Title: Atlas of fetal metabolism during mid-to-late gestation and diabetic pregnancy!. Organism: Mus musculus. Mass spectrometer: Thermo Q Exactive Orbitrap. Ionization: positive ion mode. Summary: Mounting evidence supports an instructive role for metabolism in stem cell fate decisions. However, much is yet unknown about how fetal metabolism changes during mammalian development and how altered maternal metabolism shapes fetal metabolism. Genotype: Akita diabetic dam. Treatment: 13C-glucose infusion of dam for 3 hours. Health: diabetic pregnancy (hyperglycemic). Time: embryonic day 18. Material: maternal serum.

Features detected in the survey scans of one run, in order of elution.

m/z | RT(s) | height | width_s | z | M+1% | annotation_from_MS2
70.5687 | 97 | 9.5e5 | 28 | - | - |
416.2264 | 97 | 8.3e5 | 16 | - | - |
667.9474 | 97 | 8.3e5 | 22 | - | - |
611.5330 | 97 | 8.0e5 | 25 | 1 | 48 |
589.5643 | 97 | 7.5e5 | 16 | - | - |
451.1627 | 97 | 7.2e5 | 22 | - | - |
398.1924 | 97 | 7.1e5 | 16 | - | - |
585.3723 | 97 | 6.7e5 | 22 | - | - |
435.2802 | 97 | 6.0e5 | 22 | - | - |
140.8853 | 97 | 5.9e5 | 22 | - | - |
430.2013 | 97 | 5.7e5 | 22 | - | - |
730.4182 | 97 | 5.4e5 | 16 | - | - |
72.0439 | 97 | 5.3e5 | 25 | - | - |
383.7627 | 97 | 4.9e5 | 22 | - | - |
474.2313 | 97 | 4.9e5 | 11 | - | - |
279.1583 | 97 | 4.8e5 | 25 | - | - |
804.5508 | 97 | 4.5e5 | 16 | - | - |
564.9028 | 97 | 4.4e5 | 22 | - | - |
280.2624 | 99 | 3.0e8 | 28 | 1 | 20 |
404.2052 | 99 | 8.0e7 | 22 | 1 | 25 | C22H30NO6+
537.5334 | 99 | 3.7e7 | 22 | 1 | 37 | C34H69N2O2+
297.2888 | 99 | 3.6e7 | 28 | 1 | 18 | C18H37N2O+
256.2624 | 99 | 3.0e7 | 28 | 1 | 18 | Palmitamide, C16H33NO [M+H]+
387.1787 | 99 | 2.3e7 | 22 | 1 | 21 |
559.5177 | 99 | 1.6e7 | 22 | 1 | 43 |
298.2728 | 99 | 1.5e7 | 22 | 1 | 21 |
263.2359 | 99 | 1.0e7 | 28 | 1 | 18 | C18H31O+
535.5177 | 99 | 9.0e6 | 22 | 1 | 34 |
387.1914 | 99 | 4.2e6 | 25 | 1 | 21 |
282.1509 | 99 | 3.8e6 | 30 | 1 | 20 |
282.4009 | 99 | 3.3e6 | 16 | 1 | 20 |
282.2940 | 99 | 3.3e6 | 25 | 1 | 22 |
282.2310 | 99 | 2.3e6 | 16 | - | - |
485.3565 | 99 | 2.2e6 | 19 | 1 | 26 |
245.2254 | 99 | 1.8e6 | 28 | 1 | 24 |
282.2910 | 99 | 1.6e6 | 22 | - | - |
270.2417 | 99 | 1.5e6 | 19 | - | - |
362.7574 | 99 | 1.3e6 | 19 | 2 | 48 |
526.2906 | 99 | 1.3e6 | 22 | - | - |
563.1895 | 99 | 1.3e6 | 22 | 2 | 102 |
282.2986 | 99 | 1.2e6 | 28 | - | - |
668.4506 | 99 | 1.1e6 | 19 | - | - |
282.2118 | 99 | 1.1e6 | 25 | - | - |
295.2731 | 99 | 1.0e6 | 19 | - | - |
282.3398 | 99 | 7.3e5 | 28 | - | - |
282.3033 | 99 | 7.2e5 | 25 | - | - |
557.5025 | 99 | 6.8e5 | 28 | 1 | 53 |
561.8795 | 99 | 6.4e5 | 16 | - | - |
254.2469 | 99 | 6.1e5 | 33 | - | - |
70.0649 | 99 | 5.6e5 | 33 | - | - |
121.0637 | 99 | 5.5e5 | 22 | - | - |
105.0690 | 99 | 5.5e5 | 16 | - | - |
609.5181 | 99 | 5.0e5 | 19 | - | - |
561.1776 | 99 | 5.0e5 | 22 | - | - |
336.9010 | 99 | 5.0e5 | 25 | - | - |
278.1846 | 99 | 4.6e5 | 33 | - | - |
196.1689 | 99 | 4.4e5 | 36 | - | - |
261.2203 | 99 | 4.4e5 | 22 | - | - |
278.2469 | 102 | 1.4e7 | 25 | 1 | 18 |
296.2571 | 102 | 1.4e7 | 22 | 1 | 18 |
243.1820 | 102 | 9.9e6 | 25 | 2 | 34 |
316.2832 | 102 | 9.5e6 | 22 | 1 | 17 | C18H38NO3+
314.2675 | 102 | 5.8e6 | 22 | 1 | 17 |
568.3372 | 102 | 4.6e6 | 25 | 1 | 39 | LPC 22:6, C30H50NO7P [M+H]+
436.1948 | 102 | 4.6e6 | 19 | 1 | 24 | C22H30NO8+
509.5020 | 102 | 4.3e6 | 19 | 1 | 36 |
228.2313 | 102 | 4.2e6 | 22 | 1 | 17 |
420.1999 | 102 | 3.8e6 | 22 | 1 | 30 |
403.1736 | 102 | 2.7e6 | 19 | 1 | 34 |
310.2362 | 102 | 2.7e6 | 22 | 1 | 24 |
522.3548 | 102 | 1.9e6 | 22 | 1 | 41 |
292.2258 | 102 | 1.9e6 | 22 | 1 | 21 |
481.4708 | 102 | 1.8e6 | 19 | 1 | 31 |
316.2105 | 102 | 1.7e6 | 19 | - | - |
511.5184 | 102 | 1.5e6 | 25 | 1 | 41 |
267.1216 | 102 | 1.4e6 | 22 | - | - |
272.1847 | 102 | 1.1e6 | 17 | - | - |
507.4868 | 102 | 9.1e5 | 19 | 1 | 42 |
308.2207 | 102 | 9.0e5 | 22 | - | - |
482.3222 | 102 | 8.7e5 | 25 | - | - |
198.1846 | 102 | 7.8e5 | 30 | - | - |
418.1841 | 102 | 7.6e5 | 19 | - | - |
326.2313 | 102 | 7.6e5 | 19 | - | - |
255.1581 | 102 | 7.1e5 | 17 | - | - |
282.2155 | 102 | 6.9e5 | 28 | - | - |
376.2102 | 102 | 6.7e5 | 17 | - | - |
432.2364 | 102 | 5.7e5 | 33 | - | - |
184.1689 | 102 | 5.5e5 | 36 | - | - |
105.0699 | 102 | 5.3e5 | 25 | - | - |
403.9883 | 102 | 4.9e5 | 19 | - | - |
502.2914 | 102 | 4.7e5 | 19 | - | - |
306.1897 | 102 | 4.6e5 | 19 | - | - |
273.2891 | 102 | 4.5e5 | 30 | - | - |
81.0693 | 102 | 4.4e5 | 19 | - | - |
304.1739 | 102 | 4.3e5 | 19 | - | - |
524.3690 | 105 | 1.2e7 | 25 | 1 | 28 | LPC 18:0, C26H54NO7P [M+H]+
419.1683 | 105 | 7.4e6 | 19 | 1 | 24 | C22H27O8+
294.2415 | 105 | 5.8e6 | 25 | 1 | 18 |
283.1164 | 105 | 3.7e6 | 22 | 1 | 16 |
544.3376 | 105 | 3.6e6 | 19 | 1 | 34 |
